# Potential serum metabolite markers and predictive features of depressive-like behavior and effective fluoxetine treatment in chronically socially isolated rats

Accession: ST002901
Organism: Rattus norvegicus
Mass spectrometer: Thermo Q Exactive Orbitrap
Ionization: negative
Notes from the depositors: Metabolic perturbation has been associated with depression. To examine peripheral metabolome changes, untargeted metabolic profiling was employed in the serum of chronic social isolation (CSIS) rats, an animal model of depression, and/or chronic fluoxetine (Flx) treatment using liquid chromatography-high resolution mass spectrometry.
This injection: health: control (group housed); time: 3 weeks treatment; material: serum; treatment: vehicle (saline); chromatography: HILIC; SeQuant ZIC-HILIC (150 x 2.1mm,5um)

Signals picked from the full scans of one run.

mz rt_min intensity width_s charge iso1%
145.0518 21.82 4.5e4 178 - -
188.0571 21.82 1.1e4 66 - -
71.0139 21.88 7.7e4 46 - -
138.0320 21.88 2.4e4 112 - -
112.9911 21.88 1.5e4 99 - -
94.0395 21.93 1.1e4 86 - -
368.9497 21.99 8.8e3 40 - -
144.0677 22.04 3.3e4 318 - -
269.0253 22.04 1.4e4 53 - -
75.0090 22.10 3.2e5 23 - -
129.0319 22.10 1.4e4 83 - -
121.0722 22.10 1.1e4 142 - -
112.0054 22.10 9.6e3 135 - -
100.9545 22.10 8.1e3 43 - -
103.9526 22.15 1.1e4 172 - -
89.0082 22.15 1.1e4 56 - -
170.9452 22.15 9.1e3 116 - -
77.0156 22.21 1.3e4 23 - -
338.1969 22.21 9.0e3 92 - -
118.9054 22.26 2.1e5 17 - -
192.9294 22.32 3.7e5 23 1 4
146.9245 22.32 1.7e5 23 - -
90.9341 22.32 9.4e4 23 - -
120.9025 22.32 6.9e4 46 - -
92.9297 22.32 3.1e4 13 - -
190.9503 22.32 3.1e4 30 - -
196.9224 22.32 2.1e4 23 - -
148.9401 22.32 2.0e4 30 - -
206.9449 22.32 1.6e4 20 - -
89.9264 22.32 1.3e4 27 - -
258.9368 22.32 1.2e4 33 - -
328.9035 22.32 9.2e3 13 - -
234.9759 22.32 8.6e3 20 - -
91.0293 22.37 2.3e5 23 - -
148.9198 22.37 6.1e4 23 - -
102.9345 22.37 2.2e4 23 - -
338.8588 22.37 1.8e4 17 - -
260.9161 22.37 1.5e4 23 - -
192.9455 22.37 1.5e4 27 - -
236.9553 22.37 1.4e4 20 - -
160.9399 22.37 1.3e4 23 - -
302.9632 22.37 1.0e4 27 - -
150.9172 22.37 1.0e4 20 - -
336.8800 22.37 9.8e3 27 - -
262.9115 22.37 8.5e3 17 - -
89.0071 22.43 1.5e4 27 - -
89.0028 22.48 6.1e4 33 - -
77.0156 22.48 1.4e4 17 - -
75.0090 22.54 3.0e5 27 - -
126.9391 22.54 8.7e3 43 - -
118.9054 22.59 2.0e5 40 - -
193.9272 22.70 2.1e4 16 - -
89.0424 22.70 1.6e4 69 - -
149.9378 22.70 1.2e4 13 - -
175.0062 22.70 1.1e4 99 - -
129.0570 22.76 3.4e5 36 - -
89.0343 22.76 4.0e4 69 - -
256.9367 22.76 2.1e4 59 - -
278.9807 22.76 1.2e4 49 - -
214.8976 22.81 8.8e4 89 - -
216.8944 22.81 5.7e4 82 - -
89.0019 22.81 5.6e4 20 - -
140.9873 22.81 4.0e4 597 - -
93.0086 22.81 3.0e4 695 - -
302.9419 22.81 1.9e4 53 - -
176.9259 22.81 1.8e4 56 - -
326.9032 22.81 1.5e4 69 - -
237.9036 22.81 1.1e4 23 - -
121.9144 22.81 1.0e4 384 - -
170.8717 22.87 1.2e5 43 - -
128.8793 22.87 1.2e5 40 - -
172.8686 22.87 8.0e4 53 - -
141.9136 22.87 3.8e4 36 - -
205.9398 22.87 2.1e4 33 - -
125.8744 22.87 1.9e4 49 - -
98.9078 22.87 1.8e4 49 - -
470.8540 22.87 1.6e4 36 - -
185.8664 22.87 1.5e4 63 - -
174.8658 22.87 1.4e4 46 - -
123.9032 22.87 1.4e4 40 - -
224.9263 22.87 1.3e4 36 - -
87.9261 22.87 1.3e4 30 - -
127.8715 22.87 1.3e4 30 - -
254.8056 22.87 1.2e4 56 - -
119.0264 22.87 1.1e4 23 - -
376.8122 22.87 1.0e4 33 - -
472.8329 22.87 9.5e3 30 - -
78.9191 22.87 9.1e3 109 - -
102.9498 22.92 3.0e5 36 1 3
188.9499 22.92 2.2e5 53 1 5
188.9339 22.92 1.8e5 36 1 3
126.8822 22.92 1.7e5 43 - -
336.8587 22.92 1.4e5 26 1 6
197.8904 22.92 1.1e5 30 - -
180.9005 22.92 7.8e4 33 - -
204.9445 22.92 7.2e4 36 - -
241.9163 22.92 5.7e4 43 - -
214.8805 22.92 4.9e4 36 - -
191.9294 22.92 4.2e4 40 - -
207.9191 22.92 3.9e4 33 - -
